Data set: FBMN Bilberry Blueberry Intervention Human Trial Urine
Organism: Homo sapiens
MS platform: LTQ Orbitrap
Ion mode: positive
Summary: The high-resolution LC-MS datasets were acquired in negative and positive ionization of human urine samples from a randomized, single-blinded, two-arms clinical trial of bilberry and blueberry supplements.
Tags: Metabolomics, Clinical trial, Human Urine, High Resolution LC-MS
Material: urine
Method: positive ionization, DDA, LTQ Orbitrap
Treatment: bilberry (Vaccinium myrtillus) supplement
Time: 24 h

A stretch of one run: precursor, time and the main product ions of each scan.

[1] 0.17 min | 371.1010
355.0692 ... 100, 341.3690 ... 41, 91.9609 ... 18
91.9932 ... 18, 91.9865 ... 16, 143.0428 ... 15
91.9732 ... 15, 191.8827 ... 13, 192.0190 ... 12
191.9558 ... 12, 191.8636 ... 12, 92.0450 ... 11
191.7811 ... 11, 262.7776 ... 11, 92.0210 ... 11
343.2143 ... 11, 91.9433 ... 10, 92.0701 ... 10
307.7002 ... 10, 92.0092 ... 9, 191.9797 ... 9
348.8930 ... 9, 92.0855 ... 8, 92.1110 ... 8
91.9487 ... 8, 191.9018 ... 8, 192.1694 ... 8
192.0951 ... 8

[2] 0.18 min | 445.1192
429.0874 ... 100, 341.3914 ... 44, 191.7813 ... 20
191.8690 ... 17, 191.9653 ... 17, 143.0419 ... 16
262.7734 ... 15, 191.9866 ... 15, 307.7003 ... 12
192.0641 ... 12, 192.0450 ... 11, 348.9183 ... 11
191.9445 ... 11, 343.2124 ... 11, 191.8338 ... 11
191.9239 ... 10, 353.2296 ... 9, 156.9902 ... 9
359.0254 ... 9, 191.8167 ... 9, 317.3870 ... 8
341.3295 ... 7, 317.2530 ... 7, 135.0009 ... 6
427.2909 ... 6, 192.1272 ... 6, 259.8952 ... 6
166.8248 ... 6

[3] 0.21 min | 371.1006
355.0690 ... 100, 341.3928 ... 43, 191.7703 ... 16
91.9860 ... 15, 191.8847 ... 15, 91.9496 ... 14
92.0135 ... 14, 91.9547 ... 13, 192.0803 ... 13
91.9921 ... 13, 91.9758 ... 12, 92.0586 ... 12
191.9825 ... 12, 92.0386 ... 11, 91.9637 ... 11
92.0839 ... 11, 191.8479 ... 11, 348.9071 ... 11
192.0043 ... 10, 191.9429 ... 10, 143.0354 ... 10
343.2250 ... 10, 92.0628 ... 9, 191.8326 ... 9
262.7831 ... 9, 91.9383 ... 8, 92.0326 ... 8
92.0014 ... 8

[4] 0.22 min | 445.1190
429.0877 ... 100, 341.3953 ... 41, 191.9653 ... 15
143.0353 ... 15, 191.8914 ... 14, 192.0195 ... 13
191.7730 ... 12, 343.2183 ... 11, 262.7737 ... 10
192.0933 ... 10, 191.9914 ... 10, 192.1676 ... 9
307.6871 ... 9, 341.0179 ... 8, 359.0325 ... 7
341.3541 ... 7, 192.0585 ... 7, 191.9395 ... 7
383.8518 ... 7, 353.2126 ... 7, 191.8327 ... 6
191.8753 ... 6, 192.1510 ... 6, 191.8620 ... 6
317.3181 ... 6, 213.0111 ... 5, 189.0126 ... 5
118.1248 ... 5

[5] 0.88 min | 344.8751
214.9170 ... 100, 190.9863 ... 43, 276.0254 ... 36
341.3688 ... 28, 214.0560 ... 19, 91.9856 ... 13
343.2217 ... 12, 232.9278 ... 11, 91.9991 ... 10
262.7778 ... 10, 192.0891 ... 10, 191.8956 ... 9
209.0491 ... 9, 92.0358 ... 9, 192.0696 ... 9
191.0613 ... 9, 191.9739 ... 9, 192.0328 ... 8
92.0794 ... 8, 91.9801 ... 8, 190.9114 ... 8
191.9375 ... 8, 92.0520 ... 7, 190.9303 ... 7
192.1635 ... 7, 317.3291 ... 6, 92.0162 ... 6
143.0348 ... 6

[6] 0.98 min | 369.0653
256.0073 ... 100, 341.3869 ... 32, 136.0475 ... 23
249.1061 ... 20, 91.9976 ... 13, 191.9119 ... 13
192.0299 ... 12, 92.0508 ... 11, 91.9624 ... 11
92.0969 ... 11, 343.2251 ... 11, 92.0713 ... 10
91.9670 ... 10, 92.0249 ... 10, 143.0351 ... 10
191.7691 ... 10, 91.9889 ... 9, 142.9477 ... 9
192.1064 ... 8, 192.0081 ... 8, 92.0909 ... 8
191.9673 ... 8, 262.7813 ... 8, 341.2824 ... 8
92.0025 ... 8, 191.9871 ... 8, 192.1862 ... 7
92.0134 ... 7

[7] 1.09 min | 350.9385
252.9714 ... 100, 158.9120 ... 44, 230.9897 ... 27
341.3895 ... 7, 307.0415 ... 7, 215.0155 ... 5
291.0128 ... 5

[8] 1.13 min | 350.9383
252.9713 ... 100, 158.9120 ... 39, 230.9895 ... 22
341.4020 ... 12, 91.9841 ... 4, 291.0126 ... 4
91.9736 ... 4, 307.0392 ... 4, 191.9368 ... 4
92.0770 ... 4, 192.0154 ... 4, 92.0149 ... 4
262.7764 ... 4, 191.9038 ... 3, 92.0312 ... 3
215.0147 ... 3, 191.8851 ... 3, 343.2171 ... 3
91.9998 ... 3, 192.1422 ... 3, 192.0608 ... 3

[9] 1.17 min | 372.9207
180.8938 ... 100, 274.9535 ... 69, 252.9710 ... 28
341.3897 ... 16, 354.9100 ... 7, 91.9788 ... 6
143.0349 ... 6, 92.0048 ... 6, 191.9468 ... 6
191.8839 ... 5, 262.7705 ... 5, 191.7698 ... 5
192.0029 ... 5, 92.0443 ... 5, 92.0263 ... 5
191.9563 ... 5, 91.9927 ... 5, 192.0780 ... 4
191.8695 ... 4, 92.0699 ... 4, 92.1115 ... 4
192.1244 ... 4, 192.0423 ... 4, 343.2129 ... 4
92.0110 ... 4, 192.1531 ... 3, 91.9476 ... 3
191.9250 ... 3

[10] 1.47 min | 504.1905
389.1287 ... 100, 341.3943 ... 18, 371.1194 ... 14
486.1798 ... 14, 467.1585 ... 11, 262.7795 ... 6
143.0316 ... 5, 191.9521 ... 5, 343.2211 ... 5
192.0332 ... 5, 191.9305 ... 4, 191.9718 ... 4
474.9237 ... 4, 307.6774 ... 4, 191.9814 ... 4
192.1027 ... 4, 192.1598 ... 4, 468.1685 ... 3
271.0900 ... 3

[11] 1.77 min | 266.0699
248.0594 ... 100, 92.0337 ... 20, 92.0280 ... 20
92.0085 ... 17, 192.1842 ... 17, 69.0968 ... 17
192.0185 ... 16, 92.0506 ... 16, 143.0292 ... 15
191.9457 ... 15, 192.0463 ... 14, 191.9865 ... 14
92.0004 ... 14, 191.9670 ... 13, 92.0631 ... 13
192.0633 ... 12, 69.0933 ... 12, 249.0780 ... 12
192.1550 ... 11, 92.0139 ... 11, 69.1002 ... 11
92.0893 ... 11, 91.9894 ... 11, 70.9210 ... 11
192.1021 ... 10, 92.1096 ... 10, 170.9654 ... 9
91.9830 ... 9

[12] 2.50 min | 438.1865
300.1337 ... 100, 402.1651 ... 36, 341.3704 ... 31
191.9531 ... 16, 420.1770 ... 15, 341.3262 ... 14
343.2424 ... 14, 191.7719 ... 14, 342.1440 ... 13
341.4102 ... 13, 262.7949 ... 13, 192.0716 ... 13
143.0365 ... 11, 191.9190 ... 10, 307.6871 ... 10
192.0496 ... 10, 192.0283 ... 10, 318.1425 ... 9
192.0105 ... 9, 192.1284 ... 8, 421.1620 ... 8
192.1469 ... 8, 191.8765 ... 7, 191.9804 ... 7
384.1505 ... 6, 191.8975 ... 6, 156.9845 ... 6
259.1032 ... 6

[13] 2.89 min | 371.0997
355.0692 ... 100, 341.3742 ... 36, 192.0451 ... 15
143.0317 ... 13, 191.8931 ... 13, 91.9867 ... 12
92.0630 ... 12, 92.0098 ... 10, 91.9821 ... 10
91.9738 ... 10, 92.0529 ... 10, 92.0345 ... 9
92.1107 ... 9, 262.7799 ... 9, 343.2241 ... 9
91.9978 ... 9, 192.1287 ... 8, 192.1083 ... 8
91.9681 ... 8, 191.9825 ... 8, 191.8674 ... 7
91.9604 ... 7, 173.0714 ... 7, 348.9003 ... 7
92.0965 ... 7, 191.9451 ... 7, 92.0429 ... 6
192.2077 ... 6

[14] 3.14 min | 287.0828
177.0668 ... 100, 184.0417 ... 18, 69.0734 ... 11
69.0948 ... 10, 69.0770 ... 9, 92.0668 ... 8
91.9805 ... 8, 69.0899 ... 8, 92.0093 ... 6
191.9369 ... 6, 91.9679 ... 6, 69.0824 ... 6
69.0687 ... 6, 143.0340 ... 6, 91.9540 ... 6
91.9592 ... 5, 69.0561 ... 5, 92.0932 ... 5
91.9890 ... 5, 69.0621 ... 5, 192.0491 ... 5
192.0076 ... 5, 191.8951 ... 5, 262.7689 ... 5
191.8576 ... 5, 191.9678 ... 4, 92.0178 ... 4
191.8367 ... 4

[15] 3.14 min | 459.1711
326.1337 ... 100, 197.0917 ... 35, 341.3554 ... 17
441.1601 ... 15, 191.8930 ... 8, 143.0376 ... 6
343.2151 ... 6, 298.1407 ... 6, 262.7744 ... 6
191.9487 ... 5, 191.7734 ... 5, 341.4048 ... 5
192.0856 ... 5, 307.6910 ... 4, 191.9662 ... 4
317.2896 ... 4, 192.0090 ... 4, 353.2168 ... 4
191.9298 ... 4, 191.8348 ... 3, 191.8598 ... 3
341.2370 ... 3, 317.1851 ... 3

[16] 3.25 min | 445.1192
429.0874 ... 100, 427.1694 ... 89, 341.3429 ... 46
323.1593 ... 31, 191.7756 ... 17, 191.9210 ... 14
192.0325 ... 13, 262.7632 ... 13, 143.0397 ... 12
191.8843 ... 11, 343.2020 ... 11, 156.9856 ... 11
192.0589 ... 10, 341.0174 ... 10, 192.0756 ... 10
191.9950 ... 10, 307.6944 ... 10, 192.0987 ... 9
191.9673 ... 9, 341.2373 ... 8, 348.9381 ... 8
353.2182 ... 8, 191.8656 ... 8, 192.1546 ... 7
238.9342 ... 7, 191.8460 ... 7, 168.1685 ... 7
374.3864 ... 6

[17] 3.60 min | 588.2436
467.2243 ... 100, 372.1696 ... 73, 259.0853 ... 70
439.2285 ... 56, 570.2324 ... 51, 251.1495 ... 30
480.7142 ... 26, 341.3194 ... 24, 241.0748 ... 21
341.3660 ... 19, 353.1773 ... 18, 173.0571 ... 12
343.2249 ... 10, 192.0130 ... 10, 354.1588 ... 10
192.0772 ... 9, 191.8764 ... 9, 191.8600 ... 9
191.9759 ... 9, 474.9256 ... 9, 192.0628 ... 9
191.9554 ... 9, 337.1323 ... 7, 191.9006 ... 6
191.9091 ... 6, 262.7831 ... 6, 485.2330 ... 6
192.0425 ... 6

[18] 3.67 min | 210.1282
192.0951 ... 100, 193.1013 ... 49, 191.0888 ... 27

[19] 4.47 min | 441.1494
423.1385 ... 100, 341.3952 ... 27, 191.9236 ... 11
192.0397 ... 8, 343.2175 ... 8, 191.9710 ... 8
262.7768 ... 7, 192.0197 ... 7, 191.8886 ... 6
406.1143 ... 6, 191.8676 ... 6, 191.7791 ... 6
192.1143 ... 6, 288.0722 ... 6, 143.0391 ... 5
317.3438 ... 5, 192.0986 ... 5, 191.9944 ... 5
341.3390 ... 5, 353.1937 ... 5, 287.1159 ... 5
192.1783 ... 5, 168.1762 ... 4, 191.8455 ... 4
173.1046 ... 4, 317.2531 ... 4, 247.1077 ... 4
317.1428 ... 4

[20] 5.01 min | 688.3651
440.2494 ... 100, 341.3935 ... 26, 572.1271 ... 19
467.1621 ... 17, 672.7121 ... 16, 670.3502 ... 11
192.0498 ... 9, 262.7787 ... 8, 191.9720 ... 7
192.1780 ... 6, 343.2215 ... 6, 192.1174 ... 6
191.9546 ... 5, 474.9148 ... 5, 341.2902 ... 5
348.9202 ... 5, 317.6983 ... 5, 192.0834 ... 4
307.6736 ... 4, 622.2045 ... 4, 683.8682 ... 4
191.9997 ... 4, 622.1565 ... 4, 383.8416 ... 4
317.2612 ... 4, 460.7512 ... 4, 630.4106 ... 4
623.3813 ... 3

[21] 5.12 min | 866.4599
761.4167 ... 100, 743.4072 ... 39, 575.3180 ... 22
542.2600 ... 16, 848.4479 ... 15, 726.3806 ... 14
662.3500 ... 13, 655.3442 ... 13, 644.3384 ... 10
504.2800 ... 7, 733.4235 ... 7, 725.3966 ... 6
656.3753 ... 6, 557.3071 ... 6, 751.4338 ... 5
395.1920 ... 5, 500.2856 ... 4

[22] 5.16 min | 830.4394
582.3232 ... 100, 341.4109 ... 13, 741.3929 ... 10
467.1369 ... 10, 572.1335 ... 10, 812.4279 ... 9
672.6761 ... 9, 670.3584 ... 7, 343.2042 ... 5
474.8978 ... 5, 262.7640 ... 4, 307.6831 ... 3

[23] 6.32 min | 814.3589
683.2655 ... 100, 538.2481 ... 76, 796.3476 ... 61
665.2547 ... 52, 407.1553 ... 38, 778.3409 ... 28
493.2073 ... 27, 451.2175 ... 26, 341.4228 ... 22
572.1803 ... 17, 467.1466 ... 17, 277.1160 ... 17
672.6934 ... 15, 520.2411 ... 14, 346.1397 ... 13
568.2360 ... 11, 364.1492 ... 11, 465.2122 ... 11
320.1226 ... 11, 647.2515 ... 9, 519.1835 ... 9
511.2151 ... 8, 550.2324 ... 7, 474.9312 ... 7
262.7712 ... 7, 518.1863 ... 7, 343.2129 ... 7
307.7080 ... 7

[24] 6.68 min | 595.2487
419.2162 ... 100, 305.1856 ... 22, 293.1854 ... 14
180.1010 ... 13, 572.1586 ... 9, 467.1640 ... 9
191.7762 ... 5, 191.9647 ... 5, 474.9241 ... 4
192.0105 ... 4, 192.0363 ... 4, 343.2244 ... 4
192.1416 ... 4, 192.0643 ... 3, 262.7810 ... 3

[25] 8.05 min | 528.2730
430.2943 ... 100, 341.4115 ... 35, 480.7455 ... 29
335.2582 ... 26, 467.1751 ... 21, 448.3041 ... 20
353.2022 ... 17, 191.8930 ... 15, 173.0686 ... 13
343.2289 ... 12, 143.0326 ... 11, 299.2384 ... 11
191.8572 ... 10, 191.9431 ... 9, 192.0074 ... 9
262.7863 ... 8, 192.0718 ... 8, 341.3054 ... 8
474.9331 ... 7, 191.9653 ... 7, 475.2714 ... 7
192.0491 ... 7, 192.1262 ... 7, 191.8371 ... 6
317.2555 ... 6, 191.8187 ... 6, 348.9338 ... 6
308.9280 ... 5

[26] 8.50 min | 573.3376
257.2256 ... 100, 433.2576 ... 34, 341.4210 ... 33
467.1781 ... 22, 555.3281 ... 14, 191.7783 ... 13
191.9374 ... 12, 191.8609 ... 11, 262.7910 ... 9
474.9316 ... 9, 192.0543 ... 8, 192.1034 ... 8
477.2827 ... 8, 343.2377 ... 8, 348.9291 ... 7
192.0256 ... 7, 192.1312 ... 7, 341.3125 ... 7
307.6943 ... 7, 317.2586 ... 6, 191.8801 ... 6
341.3629 ... 6, 191.8390 ... 6, 536.7164 ... 6
191.9906 ... 5, 192.2063 ... 5, 317.1558 ... 5
191.9610 ... 5

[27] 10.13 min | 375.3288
313.2366 ... 100, 211.2047 ... 20, 92.0218 ... 6
191.7701 ... 6, 92.0797 ... 6, 91.9974 ... 5
92.0282 ... 5, 192.1637 ... 5, 143.0349 ... 4
191.9777 ... 4, 92.0089 ... 4, 343.2329 ... 4
92.0544 ... 4, 92.1042 ... 4, 192.0305 ... 4
192.0900 ... 3, 92.0437 ... 3, 92.1291 ... 3
92.0041 ... 3, 91.9678 ... 3, 191.9479 ... 3
147.1209 ... 3

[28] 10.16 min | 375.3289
313.2363 ... 100, 211.2045 ... 23, 92.0165 ... 7
92.0683 ... 7, 91.9860 ... 7, 262.7923 ... 6
92.0093 ... 6, 191.9510 ... 6, 192.0031 ... 6
143.0287 ... 6, 343.2395 ... 5, 92.0956 ... 5
348.9308 ... 5, 192.0628 ... 5, 91.9952 ... 5
92.0404 ... 5, 192.0261 ... 4, 92.1216 ... 4
192.0495 ... 4, 317.3891 ... 4, 92.0852 ... 4
229.2154 ... 4, 91.9697 ... 4, 91.9791 ... 4
92.0601 ... 4, 192.1448 ... 3, 191.9185 ... 3
192.2191 ... 3

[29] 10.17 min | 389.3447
327.2525 ... 100, 343.2173 ... 13, 192.0182 ... 12
191.9384 ... 11, 192.2063 ... 11, 191.9779 ... 10
143.0336 ... 10, 191.7684 ... 10, 192.1310 ... 10
262.7791 ... 9, 192.1132 ... 8, 192.1899 ... 7
348.9321 ... 6, 192.0752 ... 6, 192.0677 ... 6
317.2339 ... 6, 170.9762 ... 5, 353.2089 ... 5
238.8551 ... 5, 307.6838 ... 5, 281.9899 ... 5
128.9726 ... 5, 191.9603 ... 5, 341.3524 ... 5
317.2686 ... 4, 228.9789 ... 4, 192.0933 ... 4
192.1595 ... 4

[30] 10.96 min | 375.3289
313.2365 ... 100, 211.2052 ... 26, 92.0616 ... 18
92.0849 ... 18, 192.1072 ... 15, 262.7641 ... 13
343.2015 ... 12, 143.0284 ... 11, 192.0867 ... 10
92.0923 ... 10, 92.0383 ... 10, 307.6694 ... 9
92.1137 ... 9, 92.0775 ... 8, 92.0746 ... 8
192.0606 ... 7, 192.2202 ... 7, 192.2433 ... 7
341.3924 ... 6, 192.0466 ... 6, 92.1211 ... 6
192.1695 ... 6, 92.0677 ... 6, 348.9584 ... 6
92.1061 ... 6, 317.6554 ... 6, 168.1689 ... 6
285.8738 ... 6
